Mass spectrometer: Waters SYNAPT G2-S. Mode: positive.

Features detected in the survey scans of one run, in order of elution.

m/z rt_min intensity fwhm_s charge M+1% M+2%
817.553 9.58 8.0e3 25 - - -
593.416 9.58 8.0e3 38 - - -
451.360 9.58 8.0e3 25 - - -
801.546 9.58 8.0e3 43 1 73 -
161.133 9.58 7.9e3 18 - - -
651.454 9.58 7.6e3 43 - - -
784.525 9.58 7.6e3 77 - - -
738.618 9.58 7.4e3 21 - - -
694.475 9.58 7.3e3 25 1 71 98
829.551 9.58 7.1e3 39 - - -
828.560 9.58 7.0e3 108 - - -
686.466 9.58 6.7e3 39 - - -
680.458 9.58 6.6e3 44 - - -
779.513 9.58 6.4e3 57 - - -
750.537 9.58 6.3e3 30 - - -
243.211 9.58 6.3e3 18 - - -
656.446 9.58 5.9e3 43 - - -
768.513 9.58 5.6e3 60 - - -
570.457 9.67 7.8e4 18 1 30 -
526.430 9.67 6.0e4 21 1 29 -
658.509 9.67 5.5e4 18 1 37 -
702.535 9.67 3.9e4 23 1 45 -
341.266 9.67 2.5e4 27 - - -
675.464 9.67 2.2e4 18 - - -
663.461 9.67 2.1e4 18 - - -
764.519 9.67 2.0e4 56 - - -
707.487 9.67 1.9e4 34 1 69 40
774.561 9.67 1.9e4 30 1 57 -
429.318 9.67 1.8e4 30 - - -
531.386 9.67 1.7e4 21 - - -
575.411 9.67 1.7e4 21 - - -
407.336 9.67 1.6e4 18 - - -
635.416 9.67 1.6e4 36 1 51 -
650.439 9.67 1.5e4 23 - - -
824.555 9.67 1.5e4 47 1 71 56
763.517 9.67 1.4e4 52 - - -
702.480 9.67 1.3e4 47 - - -
689.557 9.67 1.2e4 18 - - -
688.464 9.67 1.1e4 69 - - -
654.450 9.67 9.8e3 43 - - -
746.507 9.67 9.7e3 39 - - -
704.487 9.67 9.3e3 34 - - -
666.616 9.67 9.2e3 21 - - -
777.519 9.67 9.1e3 30 - - -
547.362 9.67 9.1e3 27 - - -
812.542 9.67 9.1e3 56 - - -
783.528 9.67 8.8e3 43 - - -
843.570 9.67 8.5e3 25 1 62 100
819.558 9.67 8.5e3 52 - - -
792.540 9.67 8.2e3 34 - - -
761.506 9.67 8.0e3 48 - - -
699.473 9.67 7.9e3 60 - - -
740.501 9.67 7.8e3 52 - - -
811.667 9.67 7.6e3 52 - - -
133.086 9.67 7.4e3 61 - - -
713.496 9.67 7.2e3 43 - - -
694.468 9.67 7.1e3 56 - - -
732.493 9.67 7.1e3 43 - - -
147.117 9.67 6.8e3 18 - - -
785.650 9.67 6.8e3 91 - - -
607.431 9.67 6.5e3 21 - - -
785.527 9.67 6.4e3 107 - - -
637.439 9.67 6.3e3 30 - - -
648.627 9.67 6.2e3 25 - - -
640.443 9.67 6.2e3 34 - - -
665.468 9.67 6.1e3 66 - - -
808.538 9.67 6.0e3 27 - - -
673.428 9.67 6.0e3 52 - - -
776.518 9.67 5.9e3 123 - - -
753.495 9.67 5.9e3 39 - - -
482.405 9.73 3.9e4 21 1 27 -
443.334 9.73 3.8e4 18 - - -
631.432 9.73 3.5e4 30 1 55 -
399.308 9.73 3.0e4 18 - - -
812.614 9.73 2.8e4 94 1 49 27
377.326 9.73 2.7e4 18 - - -
421.352 9.73 2.4e4 21 - - -
487.360 9.73 2.4e4 21 - - -
820.525 9.73 2.1e4 34 1 62 28
751.513 9.73 1.7e4 34 1 45 53
438.378 9.73 1.7e4 18 - - -
465.378 9.73 1.6e4 21 - - -
754.510 9.73 1.2e4 43 - - -
790.533 9.73 1.1e4 57 - - -
771.510 9.73 1.0e4 35 - - -
647.408 9.73 1.0e4 25 - - -
676.457 9.73 9.4e3 47 - - -
743.505 9.73 9.4e3 70 1 57 -
698.477 9.73 9.2e3 48 - - -
669.468 9.73 9.0e3 38 - - -
689.461 9.73 8.9e3 47 - - -
745.479 9.73 8.8e3 61 - - -
770.521 9.73 8.7e3 61 - - -
691.477 9.73 8.4e3 43 - - -
766.512 9.73 8.4e3 30 - - -
563.406 9.73 8.4e3 25 - - -
770.534 9.73 8.3e3 34 - - -
151.097 9.73 8.2e3 38 - - -
697.474 9.73 8.0e3 34 - - -
786.542 9.73 8.0e3 26 - - -
